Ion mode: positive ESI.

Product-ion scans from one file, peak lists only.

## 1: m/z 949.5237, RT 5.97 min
498.256 ... 100 / 474.258 ... 59 / 949.531 ... 50 / 496.235 ... 37 / 476.273 ... 4

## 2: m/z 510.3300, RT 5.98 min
59.060 ... 100 / 184.073 ... 10 / 311.259 ... 7 / 311.254 ... 5 / 42.034 ... 4

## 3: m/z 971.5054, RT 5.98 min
971.515 ... 100 / 520.235 ... 24 / 496.235 ... 16 / 910.469 ... 9 / 496.198 ... 3 / 498.240 ... 3 / 848.619 ... 3 / 448.274 ... 3 / 478.283 ... 3 / 516.203 ... 3

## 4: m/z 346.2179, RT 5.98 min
98.984 ... 100 / 202.106 ... 12 / 174.987 ... 7 / 80.977 ... 4 / 162.082 ... 4

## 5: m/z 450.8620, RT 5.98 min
387.194 ... 100

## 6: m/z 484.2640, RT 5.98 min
441.232 ... 100 / 59.060 ... 50 / 423.219 ... 50 / 441.250 ... 40 / 484.265 ... 30 / 167.972 ... 10 / 325.236 ... 10 / 423.162 ... 10 / 482.741 ... 10 / 45.046 ... 9

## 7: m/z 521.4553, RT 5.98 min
312.267 ... 100 / 184.079 ... 93 / 111.117 ... 50 / 311.254 ... 50 / 95.086 ... 30 / 69.073 ... 20 / 85.101 ... 20 / 211.206 ... 20 / 237.214 ... 20 / 460.207 ... 20

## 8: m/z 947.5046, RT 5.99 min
496.244 ... 100 / 442.258 ... 19 / 474.266 ... 19 / 496.263 ... 19 / 889.512 ... 19 / 468.368 ... 13 / 480.313 ... 13 / 496.194 ... 6 / 324.263 ... 5 / 462.319 ... 5

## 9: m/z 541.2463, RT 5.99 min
59.062 ... 100 / 191.087 ... 42 / 353.213 ... 42 / 466.291 ... 42 / 254.153 ... 28 / 438.297 ... 28 / 87.097 ... 14 / 254.137 ... 14 / 303.134 ... 14 / 325.201 ... 14

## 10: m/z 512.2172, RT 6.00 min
512.221 ... 100 / 59.059 ... 94 / 451.160 ... 64 / 133.083 ... 34 / 451.235 ... 34 / 89.060 ... 23 / 167.983 ... 23 / 454.345 ... 23 / 89.050 ... 11 / 183.952 ... 11

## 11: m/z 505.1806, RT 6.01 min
462.259 ... 100 / 444.235 ... 49 / 461.216 ... 49 / 487.308 ... 49 / 192.175 ... 43 / 333.167 ... 43 / 384.312 ... 43

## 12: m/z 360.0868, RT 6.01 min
101.022 ... 100 / 243.241 ... 100 / 101.019 ... 49 / 239.773 ... 49 / 244.275 ... 49

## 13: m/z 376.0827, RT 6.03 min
331.060 ... 100 / 312.061 ... 33 / 151.120 ... 29 / 255.144 ... 29

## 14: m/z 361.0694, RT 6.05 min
330.085 ... 100

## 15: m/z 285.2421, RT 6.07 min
59.060 ... 100 / 137.046 ... 9 / 42.035 ... 4 / 121.098 ... 4 / 227.184 ... 4 / 270.086 ... 4

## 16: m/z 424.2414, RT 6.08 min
133.088 ... 100 / 283.226 ... 100 / 44.050 ... 49 / 191.178 ... 49 / 89.058 ... 24 / 101.101 ... 20 / 111.114 ... 20 / 118.089 ... 20 / 181.122 ... 20 / 275.077 ... 20

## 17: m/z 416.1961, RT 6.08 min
59.060 ... 100 / 42.036 ... 4

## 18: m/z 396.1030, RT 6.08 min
59.061 ... 100 / 121.104 ... 43 / 195.108 ... 43 / 318.129 ... 43

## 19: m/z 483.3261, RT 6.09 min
254.150 ... 100 / 325.226 ... 53 / 353.223 ... 52 / 155.080 ... 39 / 226.159 ... 32 / 438.300 ... 18 / 342.302 ... 16 / 185.167 ... 11 / 367.226 ... 11 / 213.157 ... 9

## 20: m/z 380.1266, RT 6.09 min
380.125 ... 100 / 218.082 ... 51 / 59.061 ... 17 / 87.044 ... 17 / 99.121 ... 15 / 205.120 ... 15 / 362.083 ... 15

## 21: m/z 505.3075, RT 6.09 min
505.304 ... 100 / 462.262 ... 6 / 394.278 ... 2 / 444.255 ... 2

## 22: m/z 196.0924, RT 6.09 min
91.054 ... 100 / 119.049 ... 100 / 65.039 ... 67 / 137.108 ... 67 / 108.045 ... 33 / 80.047 ... 29 / 102.132 ... 29 / 125.104 ... 29 / 161.085 ... 29

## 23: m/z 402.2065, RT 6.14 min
58.065 ... 100 / 123.118 ... 49 / 140.140 ... 49 / 59.060 ... 32 / 74.081 ... 16 / 127.036 ... 16 / 136.059 ... 16 / 136.066 ... 16 / 145.050 ... 16 / 41.041 ... 13

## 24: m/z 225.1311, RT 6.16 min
95.060 ... 100 / 105.034 ... 92 / 108.904 ... 34 / 101.947 ... 25 / 77.040 ... 13 / 112.085 ... 10 / 68.998 ... 8 / 72.046 ... 8 / 82.996 ... 8 / 124.022 ... 8

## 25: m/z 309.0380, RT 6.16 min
59.060 ... 100 / 42.033 ... 4

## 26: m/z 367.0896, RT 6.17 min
59.060 ... 100 / 42.034 ... 5

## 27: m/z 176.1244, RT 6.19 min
118.087 ... 100 / 59.060 ... 68 / 85.028 ... 64 / 117.053 ... 20 / 43.020 ... 14 / 60.079 ... 7 / 102.089 ... 7

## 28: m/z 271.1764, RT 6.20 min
57.070 ... 100 / 59.059 ... 49 / 85.052 ... 49 / 99.042 ... 49 / 125.094 ... 49 / 145.038 ... 49 / 161.097 ... 43 / 212.077 ... 43

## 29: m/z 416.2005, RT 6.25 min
59.060 ... 100 / 42.034 ... 5

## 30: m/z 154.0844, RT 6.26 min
78.043 ... 100 / 123.090 ... 100

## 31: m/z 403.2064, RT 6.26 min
196.097 ... 100 / 137.059 ... 44 / 46.065 ... 21 / 59.061 ... 17 / 154.086 ... 8 / 107.968 ... 4 / 127.039 ... 4 / 179.066 ... 3 / 236.034 ... 3 / 265.029 ... 3

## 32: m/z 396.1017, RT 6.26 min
59.060 ... 100 / 234.045 ... 39 / 59.044 ... 19 / 123.080 ... 16

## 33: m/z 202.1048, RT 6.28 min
84.082 ... 100 / 82.977 ... 49 / 102.089 ... 49 / 132.048 ... 49 / 68.048 ... 43

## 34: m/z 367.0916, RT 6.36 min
59.061 ... 100 / 235.018 ... 32 / 98.972 ... 8 / 174.992 ... 4

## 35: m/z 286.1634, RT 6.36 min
59.063 ... 100 / 59.056 ... 20 / 86.057 ... 20 / 168.132 ... 20 / 81.064 ... 17

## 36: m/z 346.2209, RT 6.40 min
98.984 ... 100 / 146.116 ... 58 / 123.115 ... 38 / 81.070 ... 8 / 106.087 ... 7 / 174.992 ... 5 / 84.081 ... 4

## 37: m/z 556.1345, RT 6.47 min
224.039 ... 100 / 291.066 ... 20 / 159.031 ... 14 / 288.089 ... 14 / 371.222 ... 14 / 133.084 ... 7 / 236.859 ... 6 / 298.025 ... 6

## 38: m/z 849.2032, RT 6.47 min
581.134 ... 100 / 313.046 ... 90 / 581.104 ... 21 / 849.194 ... 17 / 291.060 ... 4

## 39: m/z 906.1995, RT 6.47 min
638.123 ... 100 / 506.057 ... 10 / 638.052 ... 5 / 355.074 ... 4 / 784.014 ... 4 / 870.198 ... 4

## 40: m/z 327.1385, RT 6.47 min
59.060 ... 100 / 98.984 ... 3

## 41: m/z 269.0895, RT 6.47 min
137.046 ... 100

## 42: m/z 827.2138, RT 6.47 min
559.134 ... 100 / 291.069 ... 45 / 427.090 ... 45 / 695.159 ... 45 / 291.055 ... 15 / 291.084 ... 15 / 550.497 ... 15 / 550.507 ... 15 / 393.081 ... 13 / 567.313 ... 13

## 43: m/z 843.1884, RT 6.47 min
443.064 ... 100 / 711.119 ... 65 / 575.111 ... 52 / 311.031 ... 39 / 709.157 ... 39 / 439.081 ... 13 / 439.093 ... 13 / 162.949 ... 11 / 545.090 ... 11 / 635.153 ... 11

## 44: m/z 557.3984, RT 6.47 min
289.053 ... 100 / 291.079 ... 100 / 159.032 ... 75 / 291.057 ... 50 / 224.036 ... 24 / 134.090 ... 21

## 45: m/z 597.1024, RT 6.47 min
329.026 ... 100 / 59.061 ... 13 / 42.037 ... 4 / 302.184 ... 4 / 311.033 ... 4 / 427.083 ... 4 / 128.087 ... 4 / 253.196 ... 4 / 314.066 ... 4 / 346.023 ... 4

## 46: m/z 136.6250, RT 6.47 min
110.034 ... 100 / 119.035 ... 74 / 82.038 ... 55 / 55.029 ... 53 / 94.038 ... 35 / 67.029 ... 15 / 120.020 ... 11 / 92.025 ... 9 / 83.023 ... 3

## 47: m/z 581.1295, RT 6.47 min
313.055 ... 100 / 181.009 ... 20 / 137.041 ... 5

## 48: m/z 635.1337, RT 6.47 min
235.011 ... 100 / 367.054 ... 79 / 311.031 ... 53 / 443.082 ... 24 / 439.075 ... 6 / 177.121 ... 5 / 259.019 ... 5 / 353.212 ... 5 / 385.085 ... 5 / 534.093 ... 5

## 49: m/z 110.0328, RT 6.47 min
55.026 ... 100 / 95.035 ... 100 / 83.056 ... 49 / 80.048 ... 43

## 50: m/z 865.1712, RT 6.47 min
597.085 ... 100 / 733.136 ... 67 / 329.014 ... 33 / 333.018 ... 29 / 569.055 ... 29 / 699.427 ... 29

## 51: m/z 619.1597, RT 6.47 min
219.040 ... 100 / 329.024 ... 69 / 351.075 ... 69 / 295.053 ... 41 / 427.093 ... 41 / 231.042 ... 14 / 295.031 ... 14 / 182.012 ... 12 / 307.044 ... 12 / 337.144 ... 12

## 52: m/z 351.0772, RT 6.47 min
219.031 ... 100 / 175.050 ... 60 / 215.068 ... 20 / 159.032 ... 17

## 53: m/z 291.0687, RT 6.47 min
159.026 ... 100 / 137.046 ... 4

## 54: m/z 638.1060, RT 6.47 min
506.082 ... 100 / 506.063 ... 89 / 237.995 ... 71 / 311.029 ... 43 / 370.029 ... 34 / 374.025 ... 34 / 443.079 ... 34 / 465.056 ... 17 / 597.091 ... 17 / 369.984 ... 8

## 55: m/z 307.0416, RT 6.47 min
102.092 ... 100 / 123.115 ... 80 / 175.002 ... 80 / 98.977 ... 40 / 102.086 ... 20

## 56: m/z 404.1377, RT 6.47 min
137.046 ... 100 / 136.061 ... 40

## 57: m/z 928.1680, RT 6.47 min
660.075 ... 100 / 660.112 ... 41 / 865.181 ... 31 / 331.405 ... 9 / 495.098 ... 9 / 627.252 ... 9 / 843.094 ... 9 / 916.479 ... 9

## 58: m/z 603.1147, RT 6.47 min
313.053 ... 100 / 603.115 ... 34 / 159.030 ... 10 / 335.079 ... 10 / 159.016 ... 5

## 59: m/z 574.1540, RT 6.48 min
306.079 ... 100 / 291.064 ... 75 / 137.062 ... 24 / 121.100 ... 21 / 187.144 ... 21 / 287.067 ... 21 / 459.356 ... 21

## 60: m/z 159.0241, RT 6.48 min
95.057 ... 100 / 82.052 ... 80 / 111.054 ... 80 / 98.975 ... 60 / 81.046 ... 40 / 94.056 ... 40 / 100.936 ... 40 / 115.055 ... 40 / 54.984 ... 20 / 57.935 ... 20
